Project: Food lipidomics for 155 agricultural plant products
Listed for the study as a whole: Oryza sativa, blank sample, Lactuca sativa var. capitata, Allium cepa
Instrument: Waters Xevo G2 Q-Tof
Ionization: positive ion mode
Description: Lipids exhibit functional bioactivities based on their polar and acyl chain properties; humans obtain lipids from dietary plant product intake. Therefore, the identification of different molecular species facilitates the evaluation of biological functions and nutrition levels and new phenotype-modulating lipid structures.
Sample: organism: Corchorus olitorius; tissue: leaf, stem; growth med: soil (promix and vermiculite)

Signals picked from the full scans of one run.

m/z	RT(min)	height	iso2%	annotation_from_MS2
381.0791	0.22	3.5e3	-
104.1078	0.26	4.0e3	-
156.0429	0.26	1.8e3	-
335.1104	0.27	3.9e3	-
138.0555	0.27	2.2e3	-
303.0511	0.28	3.6e3	-
259.0232	0.28	2.7e3	-
291.0482	0.29	2.5e4	9
305.0632	0.30	3.5e3	-
275.0736	0.31	5.4e3	-
263.0170	0.31	2.2e3	-
371.1470	0.32	3.8e3	-
503.0605	0.32	1.9e3	-
189.0404	0.32	4.3e3	-
217.0714	0.32	2.2e3	-
298.2737	0.32	3.1e3	-
153.1280	0.34	2.7e3	-
465.1018	0.34	1.9e3	-
233.0807	0.35	4.4e3	-
269.2000	0.61	1.9e3	-
635.3448	0.64	1.8e3	-
637.3595	0.65	3.4e3	-
267.1862	0.80	3.0e3	-
267.1905	0.85	1.7e3	-
293.2110	0.88	5.1e3	-
327.1582	0.91	9.9e3	-
328.1624	0.93	2.3e3	-
316.2844	1.30	4.4e3	-
149.0240	1.31	1.1e4	-
279.1588	1.32	4.2e3	-
205.0862	1.32	2.1e3	-
409.2727	1.52	3.1e3	-
318.2995	1.53	5.3e3	-
353.2685	1.63	5.0e3	-
532.3487	1.63	3.7e3	4
520.3399	1.63	3.1e3	-
601.4232	1.63	1.9e3	-
537.3037	1.64	2.8e3	-
409.2747	1.75	1.8e3	-
618.4239	1.80	1.8e3	-
532.3548	1.82	2.0e3	-
504.3227	1.84	1.3e4	5
487.2946	1.84	5.8e3	-
546.3629	1.84	4.0e3	-
545.3485	1.84	3.3e3	-
286.3103	1.90	7.7e3	-
618.4276	1.91	1.8e3	-
496.3381	1.93	3.2e3	-
1032.5562	1.93	6.7e3	-
1033.0522	1.93	3.9e3	-
1036.0584	1.93	3.0e3	-
344.3151	1.93	1.7e3	-
1376.7413	1.93	1.7e3	-
1032.3042	1.94	4.9e3	-
1032.0539	1.94	2.7e3	-
1376.0732	1.94	1.9e3	-
1376.4055	1.94	1.8e3	-
1035.8084	1.94	3.1e3	-
354.2747	1.99	2.0e3	-
393.2780	2.00	2.7e3	-
353.2682	2.01	1.1e4	-
375.2549	2.01	5.0e3	-
261.2218	2.01	2.9e3	-
370.2952	2.01	2.6e3	-
1028.5569	2.03	1.4e4	-
1028.3059	2.03	1.0e4	-
1029.0563	2.03	7.6e3	-
1033.0641	2.03	2.7e3	-
1032.0598	2.06	8.2e3	-
1028.0567	2.06	4.4e3	-
1031.5572	2.06	2.6e3	-
618.4260	2.06	7.2e3	-
1031.8081	2.06	5.9e3	-
1027.8115	2.06	1.9e3	-
619.4319	2.07	6.5e3	-
600.4173	2.12	1.7e3	-
1029.3228	2.13	2.0e3	-
383.3150	2.18	5.1e3	-
856.5401	2.18	4.0e3	-
840.5461	2.18	1.9e3	-
566.3786	2.19	1.8e5	7
588.3650	2.19	1.7e3	-
617.4153	2.28	1.7e3	-
263.2353	2.30	1.1e4	-
355.2830	2.30	1.1e4	3
377.2647	2.30	5.4e3	-
372.3106	2.30	4.2e3	-
245.2247	2.30	3.5e3	-
241.1783	2.30	2.4e3	-
301.2395	2.30	2.2e3	-
315.2519	2.32	3.3e4	3
337.2714	2.32	3.7e3	-
259.1913	2.32	2.1e3	-
646.4558	2.35	2.1e3	-
726.4732	2.35	6.0e3	-
731.4282	2.35	3.4e3	-
1144.6526	2.39	7.3e3	-
256.2642	2.39	1.8e3	-
752.4497	2.42	2.1e3	-
331.2839	2.50	1.1e4	-
313.2730	2.52	6.3e3	-
601.4217	2.57	1.6e5	9	C40H57O4+
600.4149	2.57	7.3e4	-
583.4123	2.57	4.9e4	-
1139.3210	2.57	1.6e4	-
565.4027	2.57	1.5e4	17
181.1229	2.57	3.7e3	-
599.4070	2.60	5.5e3	-
617.4167	2.60	2.2e3	-
1077.2269	2.62	1.9e3	-
828.5353	2.63	2.6e3	-
820.5452	2.63	1.9e3	-
282.2213	2.68	5.0e3	-
1071.5520	2.70	3.9e3	-
601.4224	2.72	5.4e5	10	C40H57O4+
583.4124	2.72	4.1e4	11
491.3493	2.72	4.6e3	-
565.3993	2.72	3.5e3	-
181.1230	2.72	2.0e3	-
221.1538	2.72	2.0e3	-
509.3619	2.72	1.8e3	-
986.6015	2.73	7.8e3	14
228.1958	2.73	4.3e3	-
617.4151	2.73	2.5e3	-
804.5350	2.79	3.5e3	-
284.2946	2.81	7.0e3	-
762.4903	2.81	6.1e3	-
441.3958	2.82	2.1e3	-
419.7815	2.82	2.0e3	-
822.5616	2.83	9.4e3	-
420.7886	2.83	3.4e3	-
1071.5634	2.85	2.7e3	-
228.1967	2.87	2.9e3	-
848.5766	2.89	6.9e3	-
585.4296	2.89	2.9e3	-
433.7964	2.89	2.8e3	-
441.7935	2.89	1.7e3	-
806.5346	2.92	4.2e3	-
1066.2277	2.94	1.1e4	-
310.3105	2.95	3.2e3	-
776.4983	2.95	2.1e3	-
824.5498	2.97	3.9e4	12
773.5175	2.97	7.1e3	-
829.5045	2.97	6.1e3	-
611.4657	2.97	5.7e3	12
813.5171	2.97	4.7e3	19
812.5478	2.97	2.8e3	-
379.2631	2.97	2.4e3	-
600.4147	3.04	4.2e4	-
601.4223	3.05	9.2e4	10
850.5919	3.07	3.5e4	-
434.8037	3.07	1.1e4	-
442.8011	3.07	7.9e3	-
433.7974	3.07	4.7e3	-
599.4116	3.07	1.9e3	-
184.0745	3.07	1.7e3	-
808.5470	3.10	2.7e4	-
413.7809	3.10	3.2e3	-
391.2835	3.13	4.7e4	-
585.4266	3.13	3.1e4	10
149.0250	3.13	1.3e4	-
584.4198	3.13	1.2e4	-
279.1592	3.13	5.7e3	-
167.0354	3.13	5.5e3	-
788.5421	3.13	1.8e3	-
567.4182	3.17	1.5e4	8
814.5583	3.17	2.7e3	-
181.1252	3.17	2.5e3	-
371.3138	3.19	4.1e3	-
755.5156	3.19	2.9e3	-
856.5206	3.23	1.2e5	20
784.5457	3.23	7.0e4	-
826.5920	3.23	5.9e4	-
430.8013	3.23	1.8e4	-
422.8038	3.23	1.2e4	-
409.7797	3.23	8.0e3	-
339.2696	3.23	4.0e3	-
829.6035	3.23	1.9e3	-
383.3668	3.26	1.2e4	-
401.7807	3.26	5.1e3	-
779.5198	3.26	3.9e3	-
443.8093	3.26	1.9e3	-
852.6056	3.30	1.0e4	10
581.4558	3.30	3.0e3	-
811.5608	3.30	1.9e3	-
435.8129	3.30	1.7e3	-
592.4572	3.31	5.9e3	-
832.5222	3.31	5.5e3	-
738.5053	3.32	6.0e3	-
395.3657	3.32	4.4e3	-
739.4954	3.32	2.0e3	-
425.7990	3.34	5.0e3	-
512.4318	3.34	1.7e3	-
338.3408	3.36	8.2e4	3
675.6739	3.36	1.2e4	-
858.5349	3.39	7.5e4	-
397.3813	3.39	4.1e4	-
594.4709	3.39	3.5e4	10	C35H64NO6+
940.5944	3.39	3.4e4	-	C50H86NO15+
952.5966	3.39	8.7e3	-
755.5198	3.39	7.9e3	-
339.2702	3.39	2.9e3	-
798.5644	3.39	2.6e3	-
322.2659	3.42	1.7e3	-
419.3170	3.46	2.4e3	-
551.4218	3.49	4.5e5	10
568.4245	3.49	6.7e4	-
569.4306	3.49	6.0e4	-
567.4187	3.49	1.5e4	-
533.4104	3.49	8.4e3	-
345.2560	3.49	5.7e3	-
586.4317	3.49	5.5e3	-
741.5198	3.49	5.3e3	-
627.4697	3.49	4.7e3	-
413.7994	3.49	3.4e3	-
419.3112	3.49	3.1e3	-
549.4080	3.49	2.6e3	-
460.3642	3.49	2.2e3	-
550.4149	3.49	2.1e3	-
834.5352	3.52	9.7e4	-
613.4799	3.52	5.2e4	-
764.5265	3.52	5.1e4	-
837.5439	3.52	5.1e3	-
725.4912	3.52	4.3e3	-
854.6262	3.52	3.1e3	-
786.5412	3.52	2.0e3	-
955.6139	3.56	8.4e5	-
760.5087	3.56	1.2e5	-
571.4703	3.56	5.9e4	-
743.4834	3.56	5.4e4	-
775.5346	3.56	1.6e4	-
833.5147	3.56	9.6e3	-
752.5197	3.56	7.7e3	-
812.5800	3.56	3.2e3	-
860.5493	3.59	1.7e4	-
810.5395	3.59	5.5e3	-
778.5348	3.63	5.9e5	-	PC 36:6, C44H76NO8P [M+H]+
573.4854	3.63	5.9e4	-
790.5433	3.63	2.5e4	-
737.4927	3.63	2.2e4	-
1523.0273	3.63	1.7e4	-
932.6173	3.63	6.1e3	-
1508.0247	3.63	3.4e3	-
611.4738	3.63	2.3e3	-
597.4864	3.67	6.1e3	-
788.5421	3.67	3.7e3	-
710.4902	3.67	2.5e3	-
766.5427	3.70	3.3e5	-
956.6277	3.70	2.0e5	-
551.4226	3.70	1.1e5	8
852.5568	3.70	7.4e4	-	PI 34:2, C43H79O13P [M+NH4]+
835.5302	3.70	5.6e4	-
575.5011	3.70	4.8e4	-
726.5046	3.70	4.1e4	-	C40H73NO8P+
568.4253	3.70	2.1e4	-
807.5718	3.70	1.2e4	-
838.5555	3.70	1.2e4	-
749.5170	3.70	5.3e3	-
1581.0340	3.70	3.6e3	-
1475.0278	3.70	2.6e3	-
762.5241	3.74	1.1e5	-	PG 34:3, C40H73O10P [M+NH4]+
745.4983	3.74	5.1e4	-	C40H73O10P [M+H]+
754.5360	3.74	4.3e4	-
700.4878	3.74	7.9e3	-
540.4588	3.74	3.5e3	-
712.4878	3.74	3.2e3	-
1512.0389	3.74	2.5e3	-
757.5231	3.77	1.6e4	-
1489.0700	3.77	6.4e3	-
1537.0952	3.77	2.0e3	-
792.5593	3.81	3.2e6	15
780.5499	3.81	3.9e5	-	C44H78NO8P [M+H]+
613.4807	3.81	3.2e5	-	C39H64O5 [M+H]+
764.5400	3.81	4.0e4	-
775.5334	3.81	3.6e4	16
335.2582	3.81	2.8e4	-
747.5143	3.81	2.0e4	-
833.5858	3.81	1.8e4	-
862.5687	3.81	8.4e3	-
1560.0665	3.81	1.9e3	-
728.5177	3.85	3.7e4	-
702.5044	3.85	2.4e4	-
1501.0438	3.85	1.2e4	-
1465.0248	3.85	9.2e3	74
1485.0169	3.85	3.3e3	-
784.5551	3.85	3.2e3	-
1527.0552	3.85	2.4e3	-
932.6257	3.89	4.1e5	-
738.5217	3.89	1.5e5	-	PG 32:1, C38H73O10P [M+NH4]+
768.5562	3.89	1.1e5	16
721.4974	3.89	8.7e4	-
429.3711	3.89	2.9e4	-
730.5321	3.89	2.0e4	-
839.5692	3.89	9.7e3	-
1461.0163	3.89	6.0e3	-
711.4914	3.89	5.9e3	-
959.6448	3.92	5.6e4	-
728.5237	3.92	1.4e4	-
806.5682	3.92	8.2e3	-
1477.0421	3.92	6.8e3	-
1441.0261	3.92	4.9e3	-
599.5020	3.92	4.2e3	-
756.5494	3.96	1.3e6	11	C42H78NO8P [M+H]+
551.5006	3.96	2.0e5	-
723.5126	3.96	9.9e4	-
1479.0570	3.96	6.0e4	41
1505.0685	3.96	2.4e4	-
1447.0225	3.96	1.5e4	-
1507.0801	3.96	1.0e4	-
720.5496	3.96	5.1e3	-
756.3457	3.96	3.3e3	-
1487.0601	3.96	1.8e3	-
794.5732	3.99	7.5e5	15
714.5033	3.99	2.0e5	12	PE 34:3, C39H72NO8P [M+H]+
615.4956	3.99	8.0e4	-
1496.0658	3.99	2.2e4	39
1538.1124	3.99	1.7e4	-
1492.0491	3.99	1.7e4	24
1437.0162	3.99	1.2e4	-
1517.0696	3.99	1.1e4	56
1533.0950	3.99	9.0e3	38
617.5058	3.99	7.6e3	-
760.5560	3.99	6.5e3	-
1561.1099	3.99	5.9e3	-
1463.0275	3.99	5.0e3	-
337.2745	3.99	4.5e3	-
1430.0174	3.99	3.4e3	-
782.7102	3.99	3.0e3	-
782.5651	4.03	1.2e6	13
704.5202	4.03	7.0e4	-
766.5554	4.03	4.8e4	-
577.5166	4.03	4.2e4	9
742.5297	4.03	3.6e4	-
1469.0536	4.03	3.4e4	53
744.5504	4.03	2.3e4	-
749.5286	4.03	2.2e4	-
1523.0842	4.03	1.5e4	-
687.4952	4.03	1.4e4	-
1443.0377	4.03	1.4e4	-
1564.1258	4.03	1.3e4	-
1455.0196	4.03	8.2e3	-
1427.0088	4.03	7.9e3	-
1531.0893	4.03	7.6e3	-
864.5774	4.03	3.0e3	-
756.4268	4.03	2.8e3	-
1567.1300	4.03	2.1e3	-
1544.1223	4.03	2.0e3	-
740.4048	4.03	1.7e3	-
934.6429	4.06	1.2e5	19
840.6149	4.06	3.9e3	-
732.5509	4.10	5.0e4	10
730.5354	4.10	1.3e4	-
678.5043	4.10	5.6e3	-
690.5023	4.10	4.2e3	-
322.2671	4.10	2.9e3	-
413.7981	4.10	2.5e3	-
601.5135	4.10	2.5e3	-
808.5825	4.14	2.0e4	-
1540.1253	4.14	9.4e3	-
1446.0478	4.14	5.4e3	-
758.5661	4.17	2.4e6	11	PC 34:2, C42H80NO8P [M+H]+
770.5729	4.17	1.9e5	13
1516.1274	4.17	1.2e5	46
591.4956	4.17	2.6e4	-
816.6207	4.17	6.4e3	-
1514.1104	4.17	5.6e3	-
753.5506	4.17	4.0e3	61
758.7909	4.17	3.5e3	-
313.2711	4.17	3.3e3	-
758.3497	4.17	2.9e3	-
868.6419	4.17	1.7e3	-
716.5192	4.21	6.4e5	-	PE 34:2, C39H74NO8P [M+H]+
1474.0821	4.21	7.3e4	-
1433.0408	4.21	6.7e4	-
1495.0796	4.21	1.6e4	-
960.6613	4.21	1.2e4	-
1477.0920	4.21	9.2e3	-
1537.1235	4.21	5.9e3	-
680.5219	4.21	3.8e3	-
750.5338	4.21	2.0e3	-
796.5898	4.24	2.3e5	15
1500.0958	4.24	1.6e4	-
1542.1432	4.24	1.6e4	41
1502.1049	4.24	7.3e3	-
919.5599	4.24	5.3e3	-
784.5808	4.28	5.7e5	15
742.5347	4.28	7.1e4	12	PE 36:3, C41H76NO8P [M+H]+
746.5658	4.28	1.4e4	-
706.5356	4.28	1.4e4	-
1568.1583	4.28	8.0e3	-
1447.0709	4.28	3.8e3	-
1526.1108	4.28	3.7e3	60
1458.0528	4.28	3.5e3	-
689.5091	4.28	1.9e3	-
705.5264	4.28	1.7e3	-
630.5070	4.32	5.1e4	-
822.6050	4.32	4.9e4	-
824.6129	4.32	6.7e3	-
580.5345	4.32	5.8e3	-
1491.1261	4.32	1.8e3	-
